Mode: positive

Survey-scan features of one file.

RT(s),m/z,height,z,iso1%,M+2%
761,115.964,2.4e1,-,-,-
761,101.076,1.9e1,-,-,-
762,112.519,2.3e1,-,-,-
762,581.265,1.7e1,-,-,-
762,137.963,1.6e1,-,-,-
763,113.967,2.9e1,-,-,-
765,140.996,3.0e1,-,-,-
765,223.983,1.8e1,-,-,-
765,622.320,6.0e1,-,-,-
765,243.875,1.7e1,-,-,-
766,588.322,6.0e1,-,-,-
766,473.304,1.6e1,-,-,-
766,158.963,3.8e1,-,-,-
767,184.981,4.4e1,-,-,-
767,186.977,2.3e1,-,-,-
767,182.960,2.2e1,-,-,-
767,142.993,1.4e1,-,-,-
768,335.238,2.5e1,-,-,-
769,141.960,3.5e1,-,-,-
769,128.950,1.4e1,-,-,-
769,156.993,1.3e1,-,-,-
769,158.005,2.4e1,-,-,-
769,165.990,1.4e1,-,-,-
770,385.277,1.4e1,-,-,-
771,335.244,3.2e1,-,-,-
771,154.965,1.5e1,-,-,-
772,340.343,4.1e1,-,-,-
774,158.959,3.5e1,-,-,-
774,563.163,2.7e1,-,-,-
774,137.967,1.3e1,-,-,-
774,141.988,2.7e1,-,-,-
775,565.168,5.7e1,1,39,-
775,112.521,2.7e1,-,-,-
775,473.126,2.4e1,-,-,-
775,1017.470,3.7e1,-,-,-
776,537.205,1.5e1,-,-,-
776,130.966,1.4e1,-,-,-
776,473.242,6.8e1,-,-,-
776,532.240,4.2e1,-,-,-
776,483.095,1.5e1,-,-,-
777,113.969,2.4e1,-,-,-
778,115.970,3.3e1,-,-,-
778,100.014,1.3e1,-,-,-
779,510.314,8.4e1,-,-,-
780,184.983,4.8e1,-,-,-
781,895.419,6.5e1,-,-,-
781,873.443,4.2e1,1,44,-
781,142.993,2.0e1,-,-,-
781,550.388,1.5e1,-,-,-
781,531.364,7.2e1,-,-,-
781,711.418,5.5e1,-,-,-
781,549.376,4.3e1,-,-,-
781,622.335,2.0e1,-,-,-
782,465.190,3.2e1,-,-,-
782,335.236,2.0e1,-,-,-
782,165.988,1.5e1,-,-,-
783,115.966,2.2e1,-,-,-
784,113.018,2.3e1,-,-,-
784,186.973,3.1e1,-,-,-
784,113.970,2.0e1,-,-,-
784,144.982,1.4e1,-,-,-
785,110.024,2.6e1,-,-,-
785,839.426,1.9e1,-,-,-
785,182.962,3.4e1,-,-,-
785,140.998,2.9e1,-,-,-
785,223.987,2.5e1,-,-,-
786,545.355,4.5e1,-,-,-
787,549.371,3.4e1,-,-,-
787,466.199,2.3e1,-,-,-
788,532.358,2.2e1,-,-,-
788,145.956,2.0e1,-,-,-
788,115.971,3.1e1,-,-,-
789,184.983,4.6e1,-,-,-
789,840.429,1.4e1,-,-,-
790,353.252,6.9e1,-,-,-
790,158.004,1.8e1,-,-,-
791,492.140,2.7e1,-,-,-
791,269.957,2.1e1,-,-,-
791,143.964,4.1e1,-,-,-
791,245.220,2.7e1,-,-,-
791,891.385,1.7e1,-,-,-
792,925.338,4.4e1,-,-,-
792,489.140,3.5e1,-,-,-
792,892.412,1.3e1,-,-,-
793,458.198,3.9e1,-,-,-
793,155.006,2.4e1,-,-,-
793,269.163,2.0e1,-,-,-
794,101.074,2.1e1,-,-,-
794,141.983,4.0e1,-,-,-
794,591.056,2.4e1,-,-,-
795,112.521,2.7e1,-,-,-
795,419.269,1.5e1,-,-,-
796,158.957,2.4e1,-,-,-
796,223.986,2.3e1,-,-,-
796,113.969,2.1e1,-,-,-
798,158.963,3.4e1,-,-,-
799,140.994,3.2e1,-,-,-
799,241.886,1.5e1,-,-,-
800,139.988,6.5e1,-,-,-
800,138.979,1.6e1,-,-,-
